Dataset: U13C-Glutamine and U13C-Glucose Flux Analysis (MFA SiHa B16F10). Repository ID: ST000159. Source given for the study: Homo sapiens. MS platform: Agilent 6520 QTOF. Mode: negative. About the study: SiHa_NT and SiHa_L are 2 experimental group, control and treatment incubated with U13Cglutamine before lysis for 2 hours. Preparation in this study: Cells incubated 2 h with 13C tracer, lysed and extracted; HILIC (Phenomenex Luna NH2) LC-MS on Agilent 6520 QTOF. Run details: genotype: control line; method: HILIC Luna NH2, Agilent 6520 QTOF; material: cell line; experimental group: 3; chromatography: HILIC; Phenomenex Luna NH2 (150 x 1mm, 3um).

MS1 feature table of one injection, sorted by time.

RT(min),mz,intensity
29.42,194.936,3.2e3
29.43,465.169,1.3e3
29.43,196.995,1.1e3
29.47,138.937,1.2e3
29.48,177.039,2.0e3
29.50,456.829,1.8e3
29.52,775.541,1.3e3
29.52,334.144,1.1e3
29.53,330.291,2.1e3
29.53,177.041,1.6e3
29.55,267.148,1.7e3
29.57,747.528,3.1e3
29.57,774.536,2.3e3
29.57,235.182,1.5e3
29.57,821.575,1.2e3
29.57,176.931,1.1e3
29.62,443.131,1.4e3
29.63,465.145,1.5e3
29.63,192.069,1.2e3
29.63,318.148,1.1e3
29.67,233.045,2.0e3
29.67,199.170,1.1e3
29.67,819.588,1.0e3
29.68,249.029,1.6e3
29.68,465.123,1.6e3
29.68,848.600,1.6e3
29.70,325.027,1.6e3
29.70,291.100,1.1e3
29.72,194.938,2.9e3
29.72,306.076,2.0e3
29.77,249.024,1.8e3
29.80,456.831,1.6e3
29.85,174.059,1.9e3
29.85,465.154,1.5e3
29.87,177.040,1.9e3
29.87,287.912,1.0e3
29.92,747.559,1.3e3
29.92,407.155,1.1e3
29.93,863.563,1.4e3
29.93,414.870,1.3e3
29.97,253.020,1.9e3
29.97,138.938,1.3e3
29.97,417.072,1.1e3
30.00,918.520,1.9e3
30.00,409.238,1.1e3
30.05,249.030,1.8e3
30.05,996.497,1.6e3
30.08,746.559,3.5e3
30.08,194.935,2.7e3
30.08,354.854,1.0e3
30.13,397.864,2.0e3
30.13,235.181,1.8e3
30.13,795.312,1.5e3
30.15,788.543,2.3e3
30.15,414.872,1.3e3
30.17,143.107,1.1e3
30.18,829.285,2.6e3
30.20,253.020,1.7e3
30.22,794.311,2.2e3
30.25,209.067,1.2e3
30.25,792.549,1.2e3
30.27,793.309,3.3e3
30.27,831.284,1.8e3
30.28,830.288,1.7e3
30.30,337.900,2.1e3
30.32,176.930,1.1e3
30.33,844.606,2.7e3
30.37,395.871,1.1e3
30.38,306.076,1.6e3
30.40,294.891,1.1e3
30.42,195.034,1.1e3
30.45,325.027,2.1e3
30.45,176.931,1.2e3
30.47,367.244,1.6e3
30.47,465.150,1.5e3
30.48,726.559,1.1e3
30.50,770.569,2.7e3
30.50,870.621,1.9e3
30.50,233.047,1.6e3
30.50,821.587,1.2e3
30.50,872.640,1.1e3
30.52,871.660,1.2e3
30.55,845.611,1.6e3
30.55,173.076,1.2e3
30.57,249.027,1.9e3
30.58,254.906,1.2e3
30.60,258.919,2.3e3
30.62,871.671,1.2e3
30.63,249.032,2.0e3
30.65,294.893,1.1e3
30.68,289.059,2.4e3
30.68,306.075,1.6e3
30.70,822.586,1.6e3
30.73,753.562,1.3e3
30.77,214.913,1.2e3
30.78,752.559,2.2e3
30.78,120.037,1.5e3
30.80,370.868,1.4e3
30.80,192.069,1.2e3
30.82,435.082,3.1e3
